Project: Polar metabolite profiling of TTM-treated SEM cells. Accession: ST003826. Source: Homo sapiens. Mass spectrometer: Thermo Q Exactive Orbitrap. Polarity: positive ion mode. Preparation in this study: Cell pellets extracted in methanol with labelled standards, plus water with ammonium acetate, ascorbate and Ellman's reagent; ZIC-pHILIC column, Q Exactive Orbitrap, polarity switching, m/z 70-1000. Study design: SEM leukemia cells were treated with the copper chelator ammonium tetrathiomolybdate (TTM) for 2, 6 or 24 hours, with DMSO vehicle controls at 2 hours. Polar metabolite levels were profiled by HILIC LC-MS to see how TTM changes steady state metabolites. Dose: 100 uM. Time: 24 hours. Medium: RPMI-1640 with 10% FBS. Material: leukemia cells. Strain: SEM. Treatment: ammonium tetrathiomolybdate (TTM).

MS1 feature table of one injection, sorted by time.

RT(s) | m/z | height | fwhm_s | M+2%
1142 | 674.750 | 2.0e5 | 19 | -
1142 | 648.823 | 1.9e5 | 21 | -
1142 | 776.769 | 1.1e5 | 7 | -
1142 | 100.076 | 1.0e5 | 82 | -
1142 | 473.266 | 1.0e5 | 75 | -
1142 | 816.788 | 9.4e4 | 11 | -
1142 | 860.752 | 9.4e4 | 9 | -
1142 | 922.752 | 8.3e4 | 22 | -
1142 | 734.778 | 7.3e4 | 11 | -
1143 | 334.875 | 5.9e5 | 26 | -
1143 | 568.786 | 5.1e5 | 26 | -
1143 | 502.815 | 5.1e5 | 39 | -
1143 | 440.840 | 3.6e5 | 27 | -
1143 | 524.823 | 2.6e5 | 25 | -
1143 | 502.840 | 2.5e5 | 23 | -
1143 | 546.805 | 2.5e5 | 25 | -
1143 | 630.787 | 2.3e5 | 25 | -
1143 | 670.805 | 2.3e5 | 32 | -
1143 | 586.823 | 2.2e5 | 22 | -
1143 | 608.805 | 2.2e5 | 26 | -
1143 | 692.787 | 2.1e5 | 23 | -
1143 | 312.893 | 2.1e5 | 25 | -
1143 | 144.922 | 1.5e5 | 13 | -
1143 | 564.841 | 1.5e5 | 21 | -
1143 | 754.787 | 1.3e5 | 22 | -
1143 | 838.770 | 1.2e5 | 26 | -
1143 | 732.806 | 1.1e5 | 22 | -
1143 | 580.815 | 9.2e4 | 25 | -
1144 | 418.858 | 4.1e5 | 27 | -
1144 | 714.770 | 1.8e5 | 20 | -
1144 | 436.842 | 1.6e5 | 26 | -
1144 | 820.735 | 1.2e5 | 20 | -
1144 | 228.910 | 9.4e4 | 21 | -
1144 | 770.761 | 8.3e4 | 42 | -
1145 | 224.913 | 5.5e5 | 23 | -
1145 | 179.036 | 5.4e5 | 77 | -
1145 | 186.919 | 2.0e5 | 21 | -
1145 | 331.003 | 1.6e5 | 76 | -
1145 | 542.859 | 1.5e5 | 19 | -
1145 | 796.781 | 8.1e4 | 6 | -
1145 | 198.113 | 7.6e4 | 71 | -
1146 | 146.166 | 7.8e5 | 124 | -
1146 | 268.903 | 2.7e5 | 23 | -
1146 | 624.778 | 1.4e5 | 33 | -
1146 | 686.779 | 1.3e5 | 36 | -
1146 | 198.924 | 9.6e4 | 15 | -
1146 | 202.893 | 8.2e4 | 21 | -
1147 | 372.831 | 8.0e5 | 31 | -
1147 | 200.895 | 6.3e5 | 18 | -
1147 | 268.864 | 2.5e5 | 16 | -
1147 | 243.981 | 1.4e5 | 18 | -
1147 | 328.867 | 8.9e4 | 18 | -
1147 | 664.796 | 8.4e4 | 31 | -
1149 | 282.840 | 2.5e5 | 18 | -
1149 | 144.933 | 1.2e5 | 20 | -
1149 | 496.833 | 1.0e5 | 19 | -
1149 | 518.814 | 1.0e5 | 21 | -
1150 | 412.824 | 5.8e5 | 40 | -
1150 | 94.930 | 5.2e5 | 19 | -
1150 | 322.833 | 2.2e5 | 24 | -
1150 | 388.805 | 2.2e5 | 26 | -
1150 | 434.832 | 1.7e5 | 32 | -
1150 | 456.814 | 1.7e5 | 32 | -
1150 | 624.752 | 1.5e5 | 34 | -
1150 | 80.954 | 1.5e5 | 20 | -
1150 | 708.761 | 1.4e5 | 38 | -
1150 | 730.744 | 1.4e5 | 33 | -
1150 | 602.797 | 1.2e5 | 33 | -
1150 | 854.743 | 8.9e4 | 12 | -
1150 | 814.726 | 8.4e4 | 33 | -
1150 | 99.056 | 7.6e4 | 71 | -
1150 | 240.887 | 7.5e4 | 19 | -
1150 | 472.788 | 7.3e4 | 14 | -
1151 | 162.900 | 7.0e5 | 18 | -
1151 | 176.876 | 4.2e5 | 17 | -
1151 | 518.789 | 2.9e5 | 32 | -
1151 | 690.725 | 1.5e5 | 32 | -
1151 | 534.763 | 1.1e5 | 23 | -
1151 | 178.874 | 8.8e4 | 13 | -
1151 | 96.928 | 8.3e4 | 20 | -
1152 | 350.849 | 2.5e5 | 22 | -
1152 | 494.770 | 2.4e5 | 29 | -
1152 | 428.798 | 1.9e5 | 26 | -
1152 | 646.761 | 1.8e5 | 31 | -
1152 | 562.779 | 1.4e5 | 37 | -
1152 | 668.744 | 1.3e5 | 33 | -
1152 | 374.829 | 1.3e5 | 27 | -
1152 | 421.175 | 1.2e5 | 64 | -
1152 | 414.822 | 8.5e4 | 33 | -
1152 | 205.087 | 8.2e4 | 71 | -
1152 | 399.252 | 7.8e4 | 69 | -
1152 | 123.081 | 7.8e4 | 64 | -
1152 | 284.838 | 7.3e4 | 15 | -
1153 | 478.796 | 5.0e5 | 38 | -
1153 | 584.760 | 3.0e5 | 37 | -
1153 | 540.797 | 1.4e5 | 26 | -
1153 | 600.735 | 1.3e5 | 29 | -
1153 | 662.735 | 8.3e4 | 24 | -
1153 | 558.832 | 7.4e4 | 44 | -
1154 | 429.242 | 9.6e4 | 56 | -
